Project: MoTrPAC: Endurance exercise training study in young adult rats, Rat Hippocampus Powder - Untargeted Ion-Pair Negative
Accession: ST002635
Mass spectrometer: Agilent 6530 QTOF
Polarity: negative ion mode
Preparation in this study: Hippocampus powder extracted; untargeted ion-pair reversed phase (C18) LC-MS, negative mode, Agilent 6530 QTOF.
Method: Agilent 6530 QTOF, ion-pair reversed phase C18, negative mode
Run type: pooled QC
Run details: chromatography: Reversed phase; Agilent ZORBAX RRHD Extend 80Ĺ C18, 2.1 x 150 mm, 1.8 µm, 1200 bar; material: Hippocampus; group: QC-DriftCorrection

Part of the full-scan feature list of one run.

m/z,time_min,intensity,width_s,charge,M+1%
386.195,15.24,1.6e3,4,-,-
971.186,15.24,1.4e3,6,-,-
1178.178,15.24,1.4e3,5,-,-
818.203,15.24,1.1e3,4,-,-
383.221,15.24,1.1e3,5,-,-
1141.142,15.24,9.9e2,4,-,-
723.381,15.24,9.8e2,9,-,-
469.283,15.24,9.8e2,7,-,-
631.336,15.24,9.3e2,10,-,-
546.301,15.25,3.6e3,5,1,30
665.340,15.25,3.5e3,7,1,48
1008.225,15.25,2.3e3,5,1,32
716.255,15.25,2.1e3,5,-,-
801.234,15.25,1.9e3,5,-,-
458.349,15.25,1.7e3,6,-,-
772.362,15.25,1.7e3,5,-,-
760.429,15.25,1.6e3,6,1,37
543.324,15.25,1.6e3,6,-,-
549.320,15.25,1.6e3,5,-,-
999.640,15.25,1.5e3,4,-,-
461.319,15.25,1.5e3,7,-,-
750.316,15.25,1.4e3,6,-,-
1105.685,15.25,1.2e3,6,-,-
1189.661,15.25,1.2e3,4,-,-
720.404,15.25,1.2e3,9,-,-
823.613,15.25,1.1e3,12,-,-
903.180,15.25,9.4e2,4,-,-
468.196,15.25,9.3e2,5,-,-
628.359,15.25,9.2e2,6,-,-
926.372,15.25,9.0e2,4,-,-
670.393,15.27,2.9e3,6,1,46
796.549,15.27,1.6e3,8,1,67
707.210,15.27,1.3e3,9,-,-
652.385,15.27,1.3e3,7,1,50
655.359,15.27,8.4e2,10,-,-
482.335,15.27,8.4e2,4,-,-
398.328,15.27,7.1e2,5,-,-
362.194,15.29,3.3e3,5,-,-
684.407,15.29,3.2e3,6,1,38
534.282,15.29,2.3e3,7,-,-
1019.650,15.29,1.9e3,8,1,56
1041.633,15.29,1.6e3,7,1,65
441.224,15.29,1.4e3,5,-,-
577.423,15.29,1.3e3,6,1,50
444.197,15.29,1.1e3,6,-,-
610.312,15.29,1.0e3,5,-,-
792.187,15.29,9.2e2,6,-,-
644.353,15.29,7.2e2,7,-,-
1023.642,15.30,2.6e3,5,1,38
359.220,15.30,2.3e3,6,1,39
1004.335,15.30,2.2e3,9,1,41
857.526,15.30,2.2e3,6,1,66
950.387,15.30,2.0e3,7,1,55
722.333,15.30,1.8e3,9,-,-
622.233,15.30,1.5e3,6,-,-
820.516,15.30,1.4e3,13,-,-
1117.566,15.30,1.3e3,5,-,-
803.330,15.30,1.3e3,10,-,-
727.411,15.30,1.2e3,7,-,-
529.474,15.30,9.7e2,9,-,-
664.410,15.30,9.6e2,4,-,-
1122.663,15.30,8.8e2,4,-,-
561.353,15.30,8.6e2,10,-,-
956.650,15.30,7.9e2,7,-,-
698.274,15.30,7.8e2,14,-,-
1026.316,15.30,7.8e2,5,-,-
390.313,15.30,7.2e2,9,-,-
1165.648,15.30,7.0e2,7,-,-
804.537,15.32,2.6e3,5,1,52
1032.591,15.32,2.5e3,6,-,-
854.553,15.32,2.5e3,5,-,-
527.408,15.32,2.0e3,5,1,35
528.474,15.32,1.5e3,14,-,-
1034.609,15.32,1.3e3,6,-,-
309.204,15.32,1.2e3,6,-,-
391.207,15.32,8.8e2,4,-,-
792.483,15.32,8.4e2,7,-,-
619.259,15.32,8.0e2,5,-,-
788.613,15.32,7.6e2,22,-,-
752.401,15.32,7.5e2,7,-,-
769.422,15.32,6.7e2,4,-,-
1131.677,15.34,3.0e3,6,1,60
807.510,15.34,2.8e3,7,1,64
540.335,15.34,2.4e3,6,1,32
605.478,15.34,2.3e3,5,-,-
477.392,15.34,2.0e3,5,-,-
455.410,15.34,1.4e3,5,-,-
625.317,15.34,1.2e3,6,-,-
1153.167,15.34,9.4e2,16,-,-
889.516,15.34,9.2e2,5,-,-
885.332,15.34,8.5e2,7,-,-
1119.685,15.34,7.8e2,6,-,-
892.489,15.34,6.6e2,4,-,-
724.302,15.35,3.4e3,9,1,51
1045.666,15.35,3.1e3,7,1,56
143.991,15.35,2.7e3,12,-,-
806.304,15.35,2.2e3,11,1,29
987.610,15.35,1.9e3,5,1,46
809.279,15.35,1.7e3,11,1,43
990.583,15.35,1.6e3,6,-,-
